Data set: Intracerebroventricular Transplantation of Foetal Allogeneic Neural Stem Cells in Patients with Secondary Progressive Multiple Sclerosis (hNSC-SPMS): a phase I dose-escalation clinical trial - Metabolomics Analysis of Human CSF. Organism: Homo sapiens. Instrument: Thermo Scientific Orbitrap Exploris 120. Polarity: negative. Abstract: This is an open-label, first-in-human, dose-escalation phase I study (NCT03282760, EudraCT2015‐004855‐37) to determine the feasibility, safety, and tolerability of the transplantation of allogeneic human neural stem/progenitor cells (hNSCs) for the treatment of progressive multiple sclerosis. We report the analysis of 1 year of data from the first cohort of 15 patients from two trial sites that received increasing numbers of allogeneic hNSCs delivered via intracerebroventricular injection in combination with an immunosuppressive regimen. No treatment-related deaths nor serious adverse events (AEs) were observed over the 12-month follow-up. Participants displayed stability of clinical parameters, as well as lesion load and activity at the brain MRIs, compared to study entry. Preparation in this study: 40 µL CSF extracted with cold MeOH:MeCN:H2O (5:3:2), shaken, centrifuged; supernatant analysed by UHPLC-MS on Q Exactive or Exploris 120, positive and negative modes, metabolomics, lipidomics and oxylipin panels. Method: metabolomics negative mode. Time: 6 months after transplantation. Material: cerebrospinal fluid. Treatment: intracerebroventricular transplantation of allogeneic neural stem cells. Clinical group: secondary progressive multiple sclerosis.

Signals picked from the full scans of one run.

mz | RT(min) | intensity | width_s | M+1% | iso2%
289.0678 | 0.56 | 2.3e5 | 5 | 13 | -
215.5593 | 0.56 | 2.3e5 | 4 | 19 | -
302.0518 | 0.56 | 1.2e5 | 3 | 17 | -
86.0248 | 0.56 | 1.0e5 | 13 | - | -
272.9344 | 0.56 | 9.7e4 | 2 | - | -
291.9446 | 0.56 | 7.9e4 | 3 | - | -
320.0625 | 0.56 | 6.3e4 | 2 | - | -
87.0087 | 0.56 | 3.1e5 | 2 | - | -
274.9722 | 0.56 | 1.8e5 | 3 | - | -
185.9550 | 0.56 | 1.5e5 | 2 | - | -
140.9650 | 0.56 | 1.1e5 | 2 | - | -
182.9602 | 0.56 | 7.5e4 | 2 | - | -
247.4381 | 0.56 | 7.4e4 | 2 | - | -
184.9548 | 0.56 | 1.3e6 | 2 | 7 | -
290.9450 | 0.56 | 9.6e5 | 2 | 4 | -
293.9429 | 0.56 | 2.5e5 | 3 | - | -
358.5368 | 0.56 | 9.1e4 | 3 | - | -
461.1460 | 0.56 | 7.6e4 | 3 | - | -
435.0450 | 0.57 | 5.2e5 | 4 | - | -
299.0934 | 0.57 | 1.6e5 | 4 | - | -
168.9993 | 0.57 | 1.5e5 | 3 | - | -
405.0285 | 0.57 | 1.2e5 | 3 | - | -
404.9287 | 0.57 | 1.1e5 | 2 | - | -
425.0031 | 0.57 | 8.9e4 | 3 | - | -
525.1753 | 0.57 | 8.6e4 | 2 | - | -
368.8841 | 0.57 | 8.2e4 | 2 | - | -
178.9507 | 0.57 | 8.2e4 | 2 | - | -
256.9395 | 0.57 | 8.0e4 | 2 | - | -
121.0295 | 0.57 | 7.5e4 | 6 | - | -
88.9543 | 0.57 | 6.8e4 | 2 | - | -
329.9405 | 0.57 | 6.4e4 | 2 | - | -
358.0449 | 0.57 | 6.0e4 | 3 | - | -
247.9371 | 0.57 | 5.0e5 | 2 | - | -
196.8853 | 0.57 | 3.9e5 | 2 | - | -
310.9691 | 0.57 | 3.5e5 | 3 | - | -
328.9426 | 0.57 | 3.5e5 | 2 | 8 | 35
203.9474 | 0.57 | 3.4e5 | 3 | - | -
273.0103 | 0.57 | 3.0e5 | 3 | - | -
213.0017 | 0.57 | 2.6e5 | 3 | - | -
401.0508 | 0.57 | 2.5e5 | 3 | - | -
440.9617 | 0.57 | 2.4e5 | 2 | 16 | -
326.9342 | 0.57 | 1.7e5 | 3 | - | -
345.9045 | 0.57 | 1.6e5 | 3 | - | -
250.9324 | 0.57 | 1.5e5 | 3 | - | -
314.9270 | 0.57 | 1.3e5 | 2 | - | -
254.9492 | 0.57 | 1.2e5 | 3 | - | -
439.9632 | 0.57 | 1.1e5 | 2 | - | -
98.9644 | 0.57 | 9.9e4 | 3 | - | -
296.9379 | 0.57 | 8.4e4 | 2 | - | -
118.9447 | 0.57 | 7.8e4 | 3 | - | -
355.5768 | 0.57 | 7.3e4 | 2 | - | -
348.8995 | 0.57 | 7.1e4 | 2 | - | -
244.9979 | 0.57 | 6.5e4 | 3 | - | -
174.9546 | 0.57 | 6.1e4 | 3 | - | -
316.9224 | 0.57 | 5.9e4 | 2 | - | -
376.0955 | 0.57 | 5.9e4 | 2 | - | -
292.9449 | 0.58 | 8.4e5 | 3 | 9 | 38
438.9664 | 0.58 | 6.5e5 | 2 | - | -
310.9535 | 0.58 | 3.1e5 | 2 | 13 | 33
366.8887 | 0.58 | 1.8e5 | 2 | - | -
240.8958 | 0.58 | 1.5e5 | 2 | - | -
494.8862 | 0.58 | 1.5e5 | 2 | 50 | 72
116.9492 | 0.58 | 1.5e5 | 3 | - | -
158.9598 | 0.58 | 1.3e5 | 3 | - | -
115.0765 | 0.58 | 1.1e5 | 9 | - | -
206.9427 | 0.58 | 1.0e5 | 2 | - | -
97.9595 | 0.58 | 9.2e4 | 4 | - | -
464.8562 | 0.58 | 7.3e4 | 2 | - | -
249.9348 | 0.58 | 6.7e4 | 2 | - | -
594.8488 | 0.58 | 6.4e4 | 2 | - | -
288.9875 | 0.58 | 1.2e6 | 3 | 10 | -
344.9067 | 0.58 | 9.9e5 | 2 | 6 | 47
442.8743 | 0.58 | 2.3e5 | 2 | - | -
536.9339 | 0.58 | 1.7e5 | 2 | 22 | 43
444.8697 | 0.58 | 1.3e5 | 2 | - | -
160.9391 | 0.58 | 1.2e5 | 3 | - | -
460.9485 | 0.58 | 1.0e5 | 2 | - | -
196.9232 | 0.58 | 9.1e4 | 2 | - | -
348.8145 | 0.58 | 8.6e4 | 2 | - | -
304.9410 | 0.58 | 8.5e4 | 2 | - | -
592.8537 | 0.58 | 7.2e4 | 2 | - | -
247.4415 | 0.58 | 6.9e4 | 2 | - | -
194.9275 | 0.59 | 1.2e6 | 3 | - | -
481.6595 | 0.59 | 3.0e5 | 5 | - | -
406.9923 | 0.59 | 1.9e5 | 3 | - | -
420.9938 | 0.59 | 1.2e5 | 3 | - | -
279.9371 | 0.59 | 9.2e4 | 2 | - | -
436.0485 | 0.59 | 9.0e4 | 3 | - | -
424.9017 | 0.59 | 6.4e4 | 2 | - | -
135.8948 | 0.59 | 4.6e5 | 3 | - | -
248.9784 | 0.59 | 2.0e5 | 2 | - | -
132.9002 | 0.59 | 2.0e5 | 3 | - | -
137.8918 | 0.59 | 1.7e5 | 2 | - | -
304.8980 | 0.59 | 1.7e5 | 2 | - | -
192.9583 | 0.59 | 1.3e5 | 1 | - | -
210.0286 | 0.59 | 8.5e4 | 1 | - | -
237.0074 | 0.60 | 9.2e5 | 4 | 13 | -
178.9051 | 0.60 | 7.8e5 | 3 | - | -
260.0776 | 0.60 | 5.9e5 | 5 | 14 | -
188.8565 | 0.60 | 5.3e5 | 2 | - | -
264.9433 | 0.60 | 4.3e5 | 2 | - | -
216.9094 | 0.60 | 3.5e5 | 4 | - | -
254.9816 | 0.60 | 3.4e5 | 4 | - | -
180.9003 | 0.60 | 2.3e5 | 3 | - | -
217.0161 | 0.60 | 1.8e5 | 2 | - | -
180.9024 | 0.60 | 1.6e5 | 3 | - | -
294.9934 | 0.60 | 1.2e5 | 5 | - | -
250.9755 | 0.60 | 1.1e5 | 1 | - | -
286.9088 | 0.60 | 7.8e5 | 3 | - | -
283.9140 | 0.60 | 7.6e5 | 3 | - | -
205.0353 | 0.60 | 6.4e5 | 3 | - | -
161.0456 | 0.60 | 6.0e5 | 5 | - | -
98.9559 | 0.60 | 5.2e5 | 4 | - | -
202.0722 | 0.60 | 5.0e5 | 4 | - | -
264.9055 | 0.60 | 3.2e5 | 3 | - | -
206.8604 | 0.60 | 3.2e5 | 2 | - | -
599.1942 | 0.60 | 2.8e5 | 5 | 24 | -
285.9111 | 0.60 | 2.5e5 | 3 | - | -
293.0450 | 0.60 | 2.5e5 | 5 | - | -
158.9392 | 0.60 | 1.9e5 | 2 | - | -
145.0143 | 0.60 | 1.7e5 | 2 | - | -
266.9404 | 0.60 | 1.5e5 | 2 | - | -
220.9157 | 0.60 | 1.5e5 | 4 | - | -
302.0994 | 0.60 | 1.4e5 | 2 | - | -
209.0302 | 0.60 | 1.4e5 | 3 | - | -
156.9159 | 0.60 | 1.4e5 | 2 | - | -
188.0564 | 0.60 | 1.3e5 | 3 | - | -
482.1612 | 0.60 | 1.1e5 | 5 | - | -
271.0573 | 0.60 | 1.1e5 | 5 | - | -
189.8543 | 0.60 | 1.0e5 | 1 | - | -
316.7296 | 0.60 | 6.8e4 | 1 | - | -
85.0294 | 0.60 | 8.5e5 | 3 | - | -
164.8377 | 0.60 | 8.5e5 | 1 | - | -
126.9647 | 0.60 | 6.2e5 | 24 | - | -
147.0299 | 0.60 | 5.4e5 | 3 | - | -
133.0143 | 0.60 | 3.2e5 | 2 | - | -
132.9368 | 0.60 | 3.2e5 | 2 | - | -
130.9986 | 0.60 | 3.1e5 | 3 | - | -
208.8574 | 0.60 | 2.2e5 | 2 | - | -
266.9017 | 0.60 | 2.1e5 | 2 | - | -
88.9880 | 0.60 | 1.9e5 | 2 | - | -
199.8050 | 0.60 | 1.9e5 | 3 | - | -
154.9986 | 0.60 | 1.7e5 | 3 | - | -
182.8977 | 0.60 | 1.6e5 | 2 | - | -
292.7121 | 0.60 | 1.5e5 | 2 | - | -
66.0098 | 0.60 | 1.2e5 | 4 | - | -
152.9959 | 0.60 | 1.2e5 | 3 | - | -
264.0548 | 0.60 | 1.1e5 | 2 | - | -
170.8837 | 0.60 | 1.1e5 | 3 | - | -
163.0249 | 0.60 | 1.1e5 | 3 | - | -
189.4947 | 0.60 | 8.3e4 | 4 | - | -
208.9854 | 0.60 | 7.3e4 | 2 | - | -
146.0459 | 0.61 | 3.9e5 | 2 | - | -
154.9188 | 0.61 | 3.8e5 | 3 | - | -
179.9030 | 0.61 | 2.3e5 | 3 | - | -
174.0409 | 0.61 | 2.2e5 | 3 | - | -
248.0234 | 0.61 | 2.1e5 | 3 | - | -
117.0194 | 0.61 | 2.0e5 | 5 | - | -
294.7090 | 0.61 | 1.9e5 | 1 | - | -
189.0041 | 0.61 | 1.4e5 | 3 | - | -
355.0882 | 0.61 | 1.2e5 | 3 | - | -
289.1153 | 0.61 | 1.1e5 | 3 | - | -
275.1250 | 0.61 | 1.1e5 | 3 | - | -
221.0125 | 0.61 | 1.1e5 | 2 | - | -
78.9591 | 0.61 | 9.6e4 | 4 | - | -
261.0728 | 0.61 | 8.6e4 | 5 | - | -
296.7049 | 0.61 | 8.3e4 | 2 | - | -
245.0780 | 0.61 | 7.2e4 | 2 | - | -
159.0299 | 0.61 | 6.5e4 | 3 | - | -
146.8668 | 0.61 | 9.3e5 | 2 | - | -
333.0593 | 0.61 | 3.3e5 | 2 | - | -
241.0119 | 0.61 | 2.8e5 | 3 | - | -
573.1085 | 0.61 | 2.7e5 | 3 | - | -
558.1676 | 0.61 | 2.5e5 | 3 | - | -
169.8317 | 0.61 | 1.7e5 | 3 | - | -
201.0708 | 0.61 | 9.1e4 | 2 | - | -
349.0550 | 0.61 | 7.0e4 | 2 | - | -
94.9251 | 0.62 | 7.3e5 | 2 | - | -
231.0987 | 0.62 | 3.1e5 | 3 | - | -
120.0316 | 0.62 | 2.7e5 | 73 | - | -
195.8109 | 0.62 | 2.4e5 | 3 | - | -
647.1275 | 0.62 | 1.8e5 | 3 | - | -
783.0062 | 0.62 | 1.5e5 | 2 | - | -
189.0404 | 0.62 | 1.4e5 | 2 | - | -
344.0752 | 0.62 | 1.2e5 | 3 | - | -
874.0079 | 0.62 | 1.0e5 | 2 | - | -
171.0412 | 0.62 | 9.9e4 | 2 | - | -
181.9003 | 0.62 | 8.1e4 | 3 | - | -
233.0778 | 0.62 | 6.3e4 | 2 | - | -
193.9790 | 0.62 | 2.3e5 | 2 | - | -
254.0783 | 0.62 | 1.8e5 | 2 | - | -
245.1143 | 0.62 | 1.7e5 | 2 | - | -
128.0353 | 0.62 | 1.7e5 | 2 | - | -
211.0013 | 0.62 | 1.6e5 | 3 | - | -
784.3359 | 0.62 | 1.6e5 | 1 | - | -
328.4843 | 0.62 | 1.4e5 | 2 | - | -
236.0677 | 0.62 | 1.3e5 | 3 | - | -
839.3384 | 0.62 | 1.3e5 | 2 | - | -
462.9892 | 0.62 | 1.1e5 | 2 | - | -
303.9431 | 0.62 | 8.5e4 | 3 | - | -
